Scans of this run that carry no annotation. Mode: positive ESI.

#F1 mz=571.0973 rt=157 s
145.0612 1
156.0113 2
226.0243 4
271.0349 3
293.0136 17
294.0145 2
295.0119 2
301.0734 100
302.0749 17
303.0714 5
304.0726 1

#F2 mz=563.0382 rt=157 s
92.0504 3
108.0450 3
156.0121 18
157.0155 1
158.0101 1
204.0428 2
271.0344 10
272.0316 1
273.0236 1
279.0922 6
293.0143 100
294.0163 12
295.0110 10
296.0145 1
308.9811 3
311.0261 5
326.9945 3
345.0010 8
346.0007 2
363.0096 11
364.0163 2
365.0091 2

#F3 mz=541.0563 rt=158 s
92.0498 5
108.0446 10
116.0280 3
156.0117 100
157.0143 7
158.0080 4
177.9745 1
271.0322 58
272.0346 8
273.0290 5

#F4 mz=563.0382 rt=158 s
108.0445 2
124.0873 2
156.0116 16
157.0142 2
158.0101 2
271.0319 12
272.0341 2
279.0906 2
293.0145 100
294.0162 15
295.0101 11
295.1111 2
295.1543 1
308.9777 2
311.0248 3
326.9915 2
345.0004 5
345.9971 1
363.0089 5
365.0080 2

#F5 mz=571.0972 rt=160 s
146.0685 2
156.0078 2
226.0275 3
271.0316 1
293.0130 12
294.0175 2
295.1169 1
297.1267 1
301.0742 100
302.0772 18
303.0741 5
311.0277 1
319.0850 1

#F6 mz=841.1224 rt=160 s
293.0148 60
294.0219 9
295.0083 3
301.0738 100
302.0760 18
303.0690 8
311.0206 2
314.9955 4
319.0948 2
571.0988 3

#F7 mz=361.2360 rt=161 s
82.9469 4
188.1081 5
206.1125 4
228.0681 13
256.0981 7
318.0929 10
361.2356 100

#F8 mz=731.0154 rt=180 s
108.0433 6
156.0122 76
158.0081 6
285.0223 100
286.0239 13
287.0184 25
288.0143 6
313.9999 10
322.9677 7
324.9645 6
340.9813 7
358.9871 16
360.9875 15
377.0020 22
378.9988 15
606.9733 9
608.9838 6
624.9889 49
625.9887 11
626.9886 31
627.9910 7
628.9858 10

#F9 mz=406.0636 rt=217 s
108.0439 51
156.0103 100

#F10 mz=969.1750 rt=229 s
311.0835 7
313.0799 2
333.0637 6
334.0716 2
349.0304 3
350.0326 1
355.0426 6
367.0389 3
385.0496 14
386.0543 2
507.0826 2
513.0787 4
513.5706 2
645.1157 1
659.1021 100
660.1063 28
661.1000 15
662.0997 4
663.1002 2
677.1140 2
681.0842 2

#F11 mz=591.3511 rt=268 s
91.0548 1
105.0702 2
117.0703 2
155.0867 1
191.0859 2
233.1329 17
234.1366 3
278.1911 100
279.1946 21
280.1970 2

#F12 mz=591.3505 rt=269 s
91.0546 1
105.0701 2
117.0704 3
155.0861 1
191.0863 2
233.1330 16
234.1364 3
278.1910 100
279.1944 23
280.1978 2

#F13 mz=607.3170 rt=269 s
91.0557 1
105.0708 2
117.0700 3
155.0869 1
191.0868 2
233.1331 16
234.1365 3
278.1909 100
279.1941 20
280.1976 2

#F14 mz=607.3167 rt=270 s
91.0553 2
105.0699 3
117.0704 2
155.0861 1
191.0841 2
233.1330 19
234.1358 3
278.1909 100
279.1945 23
280.1961 2

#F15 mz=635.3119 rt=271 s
105.0696 2
117.0710 4
191.0874 2
233.1333 11
234.1374 2
278.1909 100
279.1943 20
280.2004 2
312.1242 13
313.1266 5
314.1302 2

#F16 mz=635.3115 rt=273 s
91.0553 2
105.0704 1
117.0700 2
155.0845 1
191.0874 1
218.1095 1
233.1335 14
234.1359 3
278.1908 100
279.1937 22
280.1972 2
312.1232 27
313.1261 5

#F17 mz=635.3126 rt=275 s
117.0701 3
191.0883 3
205.1002 3
233.1320 14
278.1914 100
279.1938 26
280.1951 3
312.1228 27
313.1260 8
352.1176 3

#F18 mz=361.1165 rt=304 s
249.1104 16
312.1241 100
313.1230 29
334.1019 15

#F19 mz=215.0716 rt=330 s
84.9972 12
97.0076 9
103.0061 11
121.0179 9
184.1111 100
185.1168 35
212.1066 94
213.1097 27

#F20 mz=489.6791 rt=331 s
268.0974 100
269.1006 17
286.1083 7
307.0914 9
314.0870 25
316.0860 7
319.0988 14
328.1024 51
329.1050 6
333.1144 34
334.1000 10
335.1227 10
336.1225 12
342.1183 91
343.1218 11
346.0873 6
348.0827 14
376.1148 15
388.1071 9
402.1488 8
404.1457 12
489.6784 6

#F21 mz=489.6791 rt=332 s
268.0973 61
269.1008 10
286.1083 4
298.0758 3
305.0821 5
314.0873 25
316.0864 7
319.0979 16
328.1028 50
329.1068 6
333.1139 44
334.1008 8
335.1206 5
336.1212 4
342.1187 100
343.1214 11
348.0830 5
376.1138 4
388.1075 9
402.1508 3
404.1453 4
489.6801 8

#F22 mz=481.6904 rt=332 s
268.0973 79
269.1006 17
286.1062 6
297.0933 42
298.0939 11
300.1092 5
306.0991 34
307.1008 8
311.1094 67
312.1100 18
318.1179 24
319.1187 4
320.1145 19
321.1164 7
325.1246 100
326.1256 30
334.1298 21
335.1313 6
344.1000 11
345.1000 5
362.1082 4
372.1310 15

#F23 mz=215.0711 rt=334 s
156.0799 6
184.1122 86
185.1159 13
212.1071 100
213.1097 8

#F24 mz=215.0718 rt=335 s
103.0060 9
121.0185 6
156.0810 9
168.0773 9
169.0896 8
184.1129 91
185.1169 12
197.0824 13
212.1076 100
213.1074 11

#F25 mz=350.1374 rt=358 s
219.1758 17
308.0912 24
350.1370 100

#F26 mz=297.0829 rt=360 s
73.0430 5
91.0566 7
105.0703 4
207.0336 12
208.0320 5
210.9929 4
223.0233 4
225.0439 38
226.0439 7
227.0260 6
229.0045 6
248.9896 19
265.0212 37
266.0207 13
267.0006 68
267.9982 19
268.9947 15
281.0508 41
282.0506 13
283.0304 100
284.0308 39
285.0247 16

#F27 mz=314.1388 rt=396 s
184.1140 11
212.1057 6
268.0988 100
269.0996 18
286.1078 7

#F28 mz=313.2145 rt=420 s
95.0855 4
149.0651 4
156.0793 6
212.1075 16
240.0983 4
268.0975 100
269.1004 19
286.1056 7
313.2104 8

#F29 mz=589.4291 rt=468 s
278.1902 4
361.2352 5
589.4280 100

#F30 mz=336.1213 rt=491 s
89.0635 5
308.0921 11
336.1196 100

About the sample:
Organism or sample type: Homo sapiens
MS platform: maXis
This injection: material: standard mix; run type: standard
Dataset: Urine Storage Study 5.16.22
